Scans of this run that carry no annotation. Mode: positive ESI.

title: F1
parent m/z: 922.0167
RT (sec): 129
        mz  rel. int.
   407.083          3
   713.958          3
   789.985          5
   865.200          3
   877.634          3
   922.018        100
//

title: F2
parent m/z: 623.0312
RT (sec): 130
        mz  rel. int.
   287.946          5
   289.941          9
   331.954         14
   351.961          8
   353.953          6
   393.969         26
   413.978         16
   415.972         15
   455.988         25
   457.986          6
   475.990         23
   477.988         35
   478.990          5
   540.005        100
   541.007         13
   558.016         31
   559.023          5
   623.032         90
//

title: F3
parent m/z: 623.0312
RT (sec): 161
        mz  rel. int.
   125.990          5
   274.932          5
   287.945          7
   289.941          9
   329.958          6
   331.951         11
   333.947          5
   351.960          9
   393.969         25
   413.978         19
   415.974         15
   455.989         20
   475.996         23
   477.991         38
   540.005        100
   541.010         12
   558.019         31
   623.034         88
//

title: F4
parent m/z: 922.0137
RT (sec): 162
        mz  rel. int.
   150.068          4
   255.137          3
   259.082          3
   301.020          5
   301.075         24
   302.039          5
   451.070          3
   494.028          3
   579.048          3
   667.287          3
   754.368          3
   789.996          4
   922.015        100
//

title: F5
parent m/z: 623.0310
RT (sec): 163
        mz  rel. int.
   287.951          6
   290.927          6
   331.954         13
   351.960          7
   353.955          7
   393.969         23
   413.973         12
   415.969         17
   455.986         19
   457.979          7
   475.993         26
   477.986         43
   539.903          6
   540.007        100
   541.010         15
   558.017         36
   559.016          6
   623.031         84
//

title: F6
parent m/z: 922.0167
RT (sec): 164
        mz  rel. int.
   301.078         14
   305.137          4
   353.157          3
   450.986          3
   456.166          4
   525.551          4
   575.571          4
   604.186          3
   688.429          4
   732.239          4
   789.989          4
   801.321          4
   922.016        100
//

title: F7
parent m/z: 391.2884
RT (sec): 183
        mz  rel. int.
   100.973          7
   101.064          6
   131.091          6
   138.103          6
   139.060          7
   149.022        100
   150.028         15
   157.052          7
   170.096          7
   179.027          6
   184.075          9
   191.067          7
   222.121          7
   232.118          7
   244.080          6
   256.118          6
   315.147         11
   360.172          7
//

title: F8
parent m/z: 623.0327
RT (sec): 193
        mz  rel. int.
   289.945          8
   290.924          6
   331.949         13
   333.949          7
   351.962          8
   393.970         28
   413.975         15
   415.972         15
   455.986         24
   457.984          6
   475.991         27
   477.989         48
   478.985          8
   540.004        100
   541.012         18
   558.016         38
   559.019          6
   623.031         91
//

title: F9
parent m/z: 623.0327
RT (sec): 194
        mz  rel. int.
   125.992          8
   287.949          7
   289.945          8
   290.929          6
   331.955         12
   351.959          9
   393.969         25
   413.972         15
   415.974         15
   455.987         21
   457.982          7
   475.992         25
   477.991         40
   478.988          7
   540.006        100
   541.011         12
   558.018         32
   623.032         91
//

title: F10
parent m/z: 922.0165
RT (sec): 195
        mz  rel. int.
   184.060          4
   282.079          4
   292.134          4
   359.136          4
   399.125          4
   402.006          4
   408.245          4
   438.094          4
   476.209          5
   486.259          4
   538.144          4
   704.050          4
   789.983          4
   922.020        100
//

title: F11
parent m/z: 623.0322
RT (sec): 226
        mz  rel. int.
   287.951          6
   289.942          6
   290.928          6
   329.957          6
   331.955          9
   351.961          9
   353.952          6
   393.969         20
   413.974         13
   415.972         17
   455.986         21
   457.987          6
   475.994         23
   477.991         39
   540.006         97
   541.010         12
   558.017         30
   623.033        100
//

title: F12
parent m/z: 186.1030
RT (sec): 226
        mz  rel. int.
   103.057          8
   128.051          7
   130.065         12
   131.056          3
   141.026          3
   142.079          5
   143.066          4
   144.069         18
   145.078          3
   155.063          9
   157.081          4
   159.094         20
   170.070         27
   171.080         49
   172.076          5
   172.968          4
   184.089         12
   186.102        100
//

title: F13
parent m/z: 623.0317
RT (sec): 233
        mz  rel. int.
   289.941          6
   331.953         11
   351.958          7
   353.955          5
   393.970         21
   395.968          4
   413.977         12
   415.970         12
   455.989         18
   457.979          5
   475.992         20
   477.990         37
   478.986          4
   540.005         93
   541.009         12
   558.015         29
   559.023          4
   623.031        100
//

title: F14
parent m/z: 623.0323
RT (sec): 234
        mz  rel. int.
   269.937          4
   287.950          4
   289.942          7
   291.937          4
   331.953         12
   351.960          7
   353.953          5
   393.969         22
   413.977         13
   415.972         15
   455.989         20
   457.986          6
   475.994         23
   477.989         39
   540.006        100
   541.011         11
   558.017         35
   623.031         99
//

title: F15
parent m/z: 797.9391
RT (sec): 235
        mz  rel. int.
   126.022          2
   253.195          1
   307.242          4
   335.236          3
   460.248          6
   461.253          2
   478.260        100
   479.264         31
   480.262          9
   481.267          2
   496.271         31
   497.276          9
   498.273          3
   514.283         24
   515.289          7
   516.280          2
   532.293         12
   533.299          4
//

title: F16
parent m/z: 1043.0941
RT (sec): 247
        mz  rel. int.
   462.270          9
   478.266          5
   480.277        100
   481.280         30
   482.279         10
   496.274          3
   498.287         40
   499.287         13
   500.291          4
   514.279          4
   516.299         36
   517.297          9
   520.268          5
   532.297          6
   538.280         78
   539.285         22
   540.283          8
  1031.596          5
//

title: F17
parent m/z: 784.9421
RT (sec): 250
        mz  rel. int.
   337.246          3
   462.269         14
   463.271          4
   480.151          2
   480.277        100
   481.279         29
   482.275          8
   498.288          8
   499.288          3
   502.261         11
   503.267          3
   516.304          4
   517.306          2
   520.269         17
   521.271          6
   538.280         60
   539.284         23
   540.283          5
//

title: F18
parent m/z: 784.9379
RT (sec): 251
        mz  rel. int.
   201.166          3
   337.253          4
   462.265         12
   463.267          4
   478.249          3
   480.276        100
   481.280         29
   482.271          6
   498.282         10
   499.293          3
   502.259         13
   503.253          4
   516.296          5
   520.269         24
   521.271          6
   538.280         66
   539.285         18
   540.276          6
//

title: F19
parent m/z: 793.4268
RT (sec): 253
        mz  rel. int.
   175.149          3
   201.166          3
   215.180          3
   255.208          3
   309.254          3
   337.252          4
   462.264         10
   463.268          4
   480.275        100
   481.280         36
   482.271         10
   498.278          6
   499.288          3
   516.296          3
   518.222          3
   520.262          5
   538.281         10
   539.273          3
//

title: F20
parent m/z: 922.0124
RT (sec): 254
        mz  rel. int.
   152.057          2
   280.221          2
   285.012          2
   337.261          2
   370.257          2
   387.236          2
   387.273          3
   406.261          2
   462.265          4
   463.237          2
   480.190          2
   480.275         17
   481.280         10
   498.296          2
   516.309          2
   677.957          2
   789.988          4
   922.014        100
//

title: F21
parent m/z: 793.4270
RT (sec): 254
        mz  rel. int.
   161.134          3
   175.147          2
   201.158          2
   309.255          2
   318.139          2
   337.248          3
   370.162          2
   462.267         13
   463.260          4
   480.276        100
   481.279         31
   482.276          9
   498.282          5
   502.260          3
   518.226          3
   520.275          5
   538.285         16
   539.276          3
//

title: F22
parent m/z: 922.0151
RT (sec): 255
        mz  rel. int.
   215.178          2
   370.152          2
   371.276          2
   389.295          2
   403.203          1
   405.273          2
   407.236          2
   421.313          1
   462.224          2
   462.265          3
   480.261          9
   481.280          5
   482.265          2
   659.988          2
   677.984          1
   789.966          2
   790.010          3
   922.016        100
//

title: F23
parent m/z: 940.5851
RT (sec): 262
        mz  rel. int.
   126.027          6
   201.162          6
   309.258          8
   337.250          6
   370.273          7
   422.326         15
   423.335          9
   424.326          8
   462.264         11
   463.260          5
   480.277        100
   481.201          5
   481.281         28
   482.282         12
   498.292         13
   516.287          6
   520.270          7
   538.278          6
//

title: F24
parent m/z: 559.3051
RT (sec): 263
        mz  rel. int.
   126.023         60
   148.006         29
   161.132         44
   189.165         28
   199.144         34
   201.162        100
   208.065         37
   215.181         63
   255.179         41
   255.210         76
   283.243         63
   309.261         71
   327.263         45
   337.247         74
   462.258         63
   463.269         43
   480.275         56
   556.251         33
//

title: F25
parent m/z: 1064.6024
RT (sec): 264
        mz  rel. int.
   415.314         14
   416.317          4
   433.328         13
   434.337          5
   462.263         11
   480.277        100
   481.278         27
   482.276          9
   498.286         14
   499.292          5
   502.264          3
   516.298          9
   517.288          3
   520.270          8
   538.281         14
   539.279          4
   554.252          3
   560.268          5
//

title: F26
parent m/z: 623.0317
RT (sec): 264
        mz  rel. int.
   269.936          6
   289.941          7
   290.928          5
   331.953         14
   351.959          9
   353.958          5
   393.970         25
   413.976         16
   415.973         14
   455.988         19
   457.980          7
   475.992         20
   477.990         43
   478.984          6
   540.006        100
   541.008         13
   558.016         32
   623.032         97
//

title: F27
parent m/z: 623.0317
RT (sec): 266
        mz  rel. int.
   287.949          4
   289.941          5
   331.954         11
   333.950          5
   351.958          9
   373.965          4
   393.970         22
   413.975         13
   415.971         12
   455.989         21
   457.987          5
   475.993         19
   477.989         39
   478.991          6
   540.006         98
   541.005         12
   558.018         32
   623.032        100
//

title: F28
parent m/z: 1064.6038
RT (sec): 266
        mz  rel. int.
   415.314         14
   416.326          3
   433.333         14
   434.333          5
   451.348          3
   462.265          6
   463.268          4
   480.276        100
   481.180          3
   481.280         33
   482.278          7
   495.275          3
   498.288         21
   499.291          5
   513.283          3
   516.299         20
   517.303          6
   538.279          7
//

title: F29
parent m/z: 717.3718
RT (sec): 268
        mz  rel. int.
   121.098          6
   135.120          8
   147.117          6
   161.130          8
   163.150          5
   175.148          7
   181.124          4
   221.158          5
   235.172          5
   249.178          5
   283.238          4
   307.241          9
   325.250         18
   326.255          8
   343.261        100
   344.264         22
   345.267          4
   361.267         13
//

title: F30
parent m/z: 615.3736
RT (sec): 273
        mz  rel. int.
   161.131         25
   184.072         43
   201.161         54
   209.127         25
   215.173         36
   227.145         24
   227.173         24
   255.213         78
   283.243         23
   309.255         32
   319.242         28
   324.078         24
   337.249         59
   338.258         26
   385.311        100
   386.307         24
   462.265         84
   580.293         46
//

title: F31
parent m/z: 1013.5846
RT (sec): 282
        mz  rel. int.
   201.163          2
   283.241          5
   339.268          4
   460.249          3
   462.266          3
   464.282        100
   465.286         30
   466.285          8
   478.259         14
   479.262          4
   480.277         14
   481.281          4
   482.295         15
   483.298          4
   498.288          2
   500.309          2
   504.268          2
   522.284          7
//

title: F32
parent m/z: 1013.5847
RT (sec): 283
        mz  rel. int.
   201.165          2
   283.244          4
   339.239          2
   462.266          3
   464.282        100
   465.285         27
   466.287          5
   467.286          2
   478.261         10
   479.264          3
   480.277         17
   481.281          4
   482.289         12
   483.295          3
   498.288          2
   500.298          2
   516.301          2
   522.283          5
//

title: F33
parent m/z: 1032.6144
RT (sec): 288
        mz  rel. int.
   339.265          3
   399.328          8
   400.326          3
   417.332         11
   418.336          5
   462.271          2
   464.283        100
   465.284         29
   466.284          8
   475.340          4
   479.273          2
   480.271          3
   482.289         19
   483.294          5
   500.303         16
   501.308          5
   502.306          2
   522.285          3
//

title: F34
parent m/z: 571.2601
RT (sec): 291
        mz  rel. int.
   104.109          9
   147.115          9
   175.150          7
   184.073         18
   187.150          7
   215.179          7
   323.237          6
   325.254          6
   343.257          6
   457.313          8
   475.286          8
   475.343         16
   476.352          5
   520.307          6
   538.321          7
   553.262         12
   569.345          5
   571.261        100
//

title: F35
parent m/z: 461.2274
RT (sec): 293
        mz  rel. int.
   105.073          4
   126.023          9
   145.103          6
   147.115          6
   159.114          4
   175.113          6
   184.073          5
   195.113          4
   199.148          6
   208.060          7
   215.180          4
   229.160          4
   242.086          4
   275.198          6
   407.235         11
   425.159          5
   425.249        100
   426.253         28
//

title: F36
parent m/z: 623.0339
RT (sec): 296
        mz  rel. int.
   269.935          5
   287.949          5
   289.946          5
   329.956          4
   331.953          8
   351.964          8
   393.970         21
   395.962          5
   413.979         12
   415.973         14
   455.988         22
   475.994         23
   477.988         39
   478.981          5
   540.006         91
   541.005         12
   558.016         32
   623.030        100
//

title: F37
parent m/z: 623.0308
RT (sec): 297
        mz  rel. int.
   125.992          7
   269.936          5
   289.944          7
   290.919          5
   331.955         14
   351.959          8
   353.954          5
   393.969         25
   413.977         14
   415.970         14
   455.987         22
   457.981          9
   475.995         23
   477.989         40
   540.006        100
   541.011         12
   558.014         34
   623.033         98
//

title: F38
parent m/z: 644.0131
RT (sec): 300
        mz  rel. int.
   123.116         12
   133.101         15
   147.115         13
   155.038         15
   187.140         15
   213.160         12
   215.178         12
   253.189         19
   281.231         14
   377.320         40
   378.327         14
   381.315         23
   395.327        100
   396.294         13
   396.325         20
   399.325         34
   413.338         47
   414.347         13
//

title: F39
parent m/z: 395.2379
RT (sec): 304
        mz  rel. int.
   109.105         11
   119.088         11
   135.117         11
   147.113         19
   159.120         14
   184.078         12
   185.115         10
   187.140         11
   216.174         10
   227.179         22
   229.156         10
   273.182         11
   323.234          9
   341.253         12
   359.228         11
   359.257         24
   393.225         15
   395.242        100
//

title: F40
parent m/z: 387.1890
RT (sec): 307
        mz  rel. int.
   121.067          4
   121.099          5
   135.121          4
   165.026          4
   174.146          4
   183.120          4
   275.204         11
   283.209          5
   287.206          4
   311.195          6
   327.088          5
   333.200         20
   351.214        100
   352.216         13
   353.203          7
   367.171          4
   369.236          7
   387.194          4
//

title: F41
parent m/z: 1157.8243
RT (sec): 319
        mz  rel. int.
   343.262          6
   344.265          2
   361.273          5
   362.277          2
   379.281          1
   396.308          2
   397.309          1
   401.264        100
   402.268         24
   403.272          4
   419.278          3
   442.290          3
   757.567          1
   758.569          1
   779.544         14
   780.547          7
   781.552          2
//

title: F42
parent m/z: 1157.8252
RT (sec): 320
        mz  rel. int.
   343.260          3
   361.269          4
   362.277          2
   396.305          1
   399.246         13
   400.251          4
   401.266        100
   402.267         23
   403.273          3
   419.274          5
   420.276          2
   442.291          5
   757.560          2
   779.457          2
   779.549         11
   780.510          4
   780.552          8
   782.563          2
//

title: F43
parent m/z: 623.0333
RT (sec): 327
        mz  rel. int.
   245.938          6
   289.943         10
   331.956         15
   351.959         10
   373.960          8
   393.971         26
   395.961          5
   413.976         17
   415.972         10
   455.989         20
   457.985          9
   475.990         16
   477.990         42
   478.976          6
   540.004        100
   541.009         16
   558.015         37
   623.030         87
//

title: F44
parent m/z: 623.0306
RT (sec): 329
        mz  rel. int.
   289.948          8
   331.952         12
   333.949          5
   351.957         11
   353.956          5
   393.969         23
   413.978         13
   415.973         14
   455.990         16
   457.984          9
   475.993         25
   477.990         37
   478.959          7
   494.007          5
   540.006        100
   541.005          9
   558.017         31
   623.035         90
//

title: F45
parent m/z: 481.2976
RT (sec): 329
        mz  rel. int.
   145.101         18
   147.120         21
   157.096          9
   159.119         11
   161.132          9
   173.130         11
   175.152         10
   184.074        100
   199.149         14
   201.165         17
   213.165         10
   214.167         11
   215.166          9
   215.186          9
   257.232         12
   365.316         13
   383.329         17
   440.271         13
//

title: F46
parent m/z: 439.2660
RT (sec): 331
        mz  rel. int.
   109.107          4
   121.105          5
   149.096          3
   149.126          7
   161.124          3
   184.054          6
   184.071          5
   215.155          3
   241.155          4
   256.202          3
   265.229          3
   266.154          3
   311.270          3
   350.336          3
   387.210          3
   401.268          4
   437.230          8
   439.265        100
//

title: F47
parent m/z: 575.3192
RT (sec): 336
        mz  rel. int.
   104.106          5
   105.094          2
   133.103          2
   140.054          2
   146.976          2
   179.141          2
   184.075         27
   213.036         39
   231.045          5
   257.228          2
   311.262          2
   419.256          2
   457.209          2
   457.241          4
   515.273          2
   516.310          2
   542.330          2
   575.320        100
//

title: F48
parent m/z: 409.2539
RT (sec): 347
        mz  rel. int.
   125.094          5
   128.085          5
   131.075          6
   135.122         10
   147.082          5
   147.112          6
   149.094          6
   159.124          6
   184.076         12
   201.164         10
   216.982          6
   227.186          6
   242.158          7
   283.237          7
   341.232          8
   407.235          8
   407.272          6
   409.255        100
//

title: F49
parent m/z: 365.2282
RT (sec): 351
        mz  rel. int.
   107.083          4
   125.001          5
   135.110          3
   147.113          6
   184.046          4
   184.071          8
   185.126          3
   187.077          3
   199.087          4
   222.180          4
   231.208          4
   263.252          4
   290.179          4
   308.264          6
   334.266          5
   350.338          4
   363.265          6
   365.228        100
//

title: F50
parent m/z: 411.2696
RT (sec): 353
        mz  rel. int.
    96.058          3
   104.109          3
   109.092          5
   124.993          3
   133.104          4
   147.119          4
   159.113          4
   161.134          6
   173.088          4
   184.073         10
   221.190          4
   253.201          3
   258.229          4
   276.208          4
   335.237          3
   377.222          5
   409.248          6
   411.269        100
//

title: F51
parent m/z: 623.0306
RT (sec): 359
        mz  rel. int.
   184.075         12
   289.946         12
   331.952         16
   351.961         12
   353.956          6
   393.969         27
   413.975         15
   415.972         18
   455.988         25
   457.988          7
   475.994         22
   477.987         34
   478.980          6
   540.007         97
   541.006         11
   558.015         32
   602.023          6
   623.030        100
//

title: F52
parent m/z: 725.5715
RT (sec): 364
        mz  rel. int.
   104.110          9
   135.120         12
   149.131         26
   163.151         17
   177.162         11
   184.071         19
   195.134         11
   213.160          8
   221.151          8
   235.170         17
   249.184         11
   285.251         28
   309.256         41
   310.257         10
   327.268         54
   328.264         12
   345.278        100
   346.280         24
//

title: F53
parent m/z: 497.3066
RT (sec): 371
        mz  rel. int.
   104.108         13
   125.000          5
   131.082          3
   184.073        100
   185.076          5
   211.143          3
   223.130          3
   303.229          3
   313.264          3
   407.275         68
   408.279         19
   409.290          3
   426.294          3
   437.299          2
   478.293          3
   494.240          2
   494.316          6
   497.305         24
//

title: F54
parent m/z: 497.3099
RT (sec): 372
        mz  rel. int.
   104.108         14
   125.001          7
   126.024          2
   175.152          2
   184.075        100
   185.075         10
   186.074          3
   258.107          3
   303.230          4
   313.289          2
   407.274         22
   408.282         10
   437.267          2
   437.308          3
   438.306          3
   494.370          2
   495.332          3
   497.313         16
//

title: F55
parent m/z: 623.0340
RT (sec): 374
        mz  rel. int.
   184.075         37
   283.018          7
   289.944         12
   331.955         12
   351.963          7
   373.961          7
   393.972         26
   413.977         21
   415.975         18
   455.986         25
   475.988         14
   477.994         38
   478.969          7
   540.006        100
   541.014         12
   558.017         31
   621.288          7
   623.033         88
//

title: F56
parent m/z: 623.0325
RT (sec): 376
        mz  rel. int.
   184.072         15
   289.940          6
   291.946          5
   331.952         10
   351.963          9
   393.970         26
   395.965          6
   413.980         14
   415.970         15
   455.990         26
   457.982          5
   475.997         17
   477.989         30
   540.008        100
   540.999          8
   557.945          5
   558.016         31
   623.032         88
//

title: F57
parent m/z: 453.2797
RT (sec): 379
        mz  rel. int.
   107.084          2
   126.136          2
   131.085          2
   184.071          7
   191.070          2
   198.095          2
   223.121          2
   223.140          3
   234.116          2
   387.169          3
   393.258         57
   394.261         14
   395.264          4
   415.242          2
   415.275          3
   451.275          3
   451.309          3
   453.279        100
//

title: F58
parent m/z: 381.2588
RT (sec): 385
        mz  rel. int.
    95.084          3
   109.104          2
   119.073          2
   121.102          3
   125.007          2
   128.057          2
   133.105          2
   166.997          2
   173.133          2
   184.073          3
   262.250          2
   267.121          3
   271.081          3
   281.082          2
   327.129          5
   336.363          2
   337.343          2
   381.259        100
//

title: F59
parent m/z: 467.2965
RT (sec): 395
        mz  rel. int.
   125.001          1
   135.118          1
   140.072          1
   145.098          1
   177.165          1
   183.990          1
   184.073          4
   223.128          1
   247.014          1
   373.229          1
   407.149          1
   407.277         61
   408.279         14
   409.243          1
   409.289          1
   410.263          1
   465.308          1
   467.295        100
//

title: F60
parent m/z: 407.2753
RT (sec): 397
        mz  rel. int.
   105.074          5
   135.110          5
   143.082          6
   184.071         12
   196.926          5
   265.242          5
   275.183          5
   313.213          5
   347.261         10
   407.273        100
//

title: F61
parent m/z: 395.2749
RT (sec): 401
        mz  rel. int.
   107.087          6
   119.083          6
   121.097          9
   133.085          8
   159.118          8
   171.120          6
   184.073          9
   185.075          5
   207.139          6
   237.160          6
   275.207         10
   276.213          6
   313.174          6
   353.237          6
   393.311          7
   395.279        100
//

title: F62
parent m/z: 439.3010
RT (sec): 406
        mz  rel. int.
    98.985          4
   131.087          3
   137.135          5
   145.106          3
   147.116          3
   155.013          7
   163.151          3
   184.066          6
   273.186          4
   279.207          3
   347.260          4
   371.165          3
   405.184          3
   405.260         55
   406.247          8
   406.281          5
   437.284         16
   439.302        100
//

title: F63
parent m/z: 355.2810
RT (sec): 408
        mz  rel. int.
   102.047          5
   115.053          5
   135.016          5
   145.100          7
   150.104          5
   167.114          6
   173.114          6
   184.077         11
   197.132          6
   353.240          6
   355.279        100
//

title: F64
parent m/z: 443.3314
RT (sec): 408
        mz  rel. int.
    95.072          3
   107.085          2
   135.113          2
   137.134          3
   173.134          3
   184.066          4
   206.056          2
   259.152          2
   269.229          2
   337.201          3
   339.227          2
   347.247          4
   405.264         16
   406.236          3
   406.278          3
   441.231          3
   441.324          2
   443.333        100
//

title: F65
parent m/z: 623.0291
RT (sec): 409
        mz  rel. int.
   331.953          9
   351.953          7
   393.969         34
   413.971         13
   415.945          8
   415.976         12
   455.988         10
   475.996         23
   477.988         38
   539.912          9
   540.007        100
   541.013         15
   558.021         36
   559.028          6
   619.439         16
   620.443         25
   621.441          7
   623.031         93
//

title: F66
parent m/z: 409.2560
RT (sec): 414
        mz  rel. int.
   105.071         40
   131.089         27
   133.100         55
   135.118         23
   145.104         25
   175.151         20
   179.144         27
   184.076         47
   237.157         23
   257.188         29
   273.182         31
   275.132         24
   275.194         87
   335.247         22
   348.167         22
   349.231        100
   369.207         22
   407.270         39
//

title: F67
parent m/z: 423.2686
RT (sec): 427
        mz  rel. int.
   135.116          6
   145.102          8
   146.982          5
   147.116          9
   149.129          8
   159.114          5
   163.113         12
   173.126          8
   184.069          7
   258.192          7
   275.201         31
   276.203         14
   343.196          6
   361.186          5
   363.196         14
   363.250        100
   364.248         21
   423.266         57
//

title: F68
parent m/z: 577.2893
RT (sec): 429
        mz  rel. int.
   121.109          3
   123.118          5
   149.136          3
   174.981          4
   178.992          4
   184.051          6
   184.065          8
   213.121          3
   223.114          3
   339.209          3
   347.262          3
   400.324          3
   541.233         12
   541.313        100
   542.312         33
   543.318          9
   548.323          3
   575.388          5
//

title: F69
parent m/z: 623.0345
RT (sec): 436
        mz  rel. int.
   269.935          8
   289.944         10
   329.962          8
   331.950         13
   351.962         10
   352.945          9
   353.962         10
   393.967         30
   413.973         16
   415.968         19
   455.985         17
   457.978         10
   475.997         25
   477.988         45
   540.004         90
   541.011         17
   558.022         45
   623.031        100
//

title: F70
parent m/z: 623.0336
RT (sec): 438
        mz  rel. int.
   184.073         10
   204.972          7
   269.931          6
   289.945          8
   290.926          8
   331.942         12
   351.956         11
   393.972         22
   413.977         18
   415.969         15
   455.986         22
   475.992         29
   477.989         34
   540.003        100
   541.000         10
   557.965          8
   558.021         29
   623.033         93
//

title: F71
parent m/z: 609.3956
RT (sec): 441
        mz  rel. int.
   181.039          2
   184.064          4
   193.135          2
   225.111         12
   239.122          7
   321.239          2
   393.253         10
   394.249          2
   405.285          2
   407.176          2
   407.272         27
   408.280          8
   409.275          2
   481.174          2
   575.337          2
   607.324          2
   607.423          4
   609.398        100
//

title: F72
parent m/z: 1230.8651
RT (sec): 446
        mz  rel. int.
   146.981          6
   184.076          3
   599.498          5
   600.504          3
   723.403          3
   723.493         17
   724.451          4
   724.501          7
   725.496          2
   780.542          4
   781.539          2
   782.440          7
   782.566        100
   783.569         47
   784.569         10
   808.589          2
   810.596          2
   832.586          2
//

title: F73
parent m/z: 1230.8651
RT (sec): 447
        mz  rel. int.
   146.982          5
   184.076          7
   599.502          6
   723.491         22
   724.495          9
   773.507          5
   780.555          6
   781.545          3
   782.565        100
   783.458          6
   783.573         52
   784.572         15
   808.586          4
   809.587          4
   810.607          5
   832.498          4
   832.579         16
   833.580          9
//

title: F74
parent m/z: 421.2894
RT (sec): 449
        mz  rel. int.
   121.102          6
   135.048          6
   135.123          5
   149.129          5
   168.103          5
   171.073          7
   171.126          7
   184.073         20
   188.999         11
   199.097          5
   221.061         14
   257.191         10
   275.201          7
   321.136         16
   331.189          8
   331.216         15
   418.306          6
   421.288        100
//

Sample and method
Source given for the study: animalia
MS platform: maXis
Preparation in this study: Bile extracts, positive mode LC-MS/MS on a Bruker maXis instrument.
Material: bile
Method: positive mode LC-MS/MS, maXis
Study: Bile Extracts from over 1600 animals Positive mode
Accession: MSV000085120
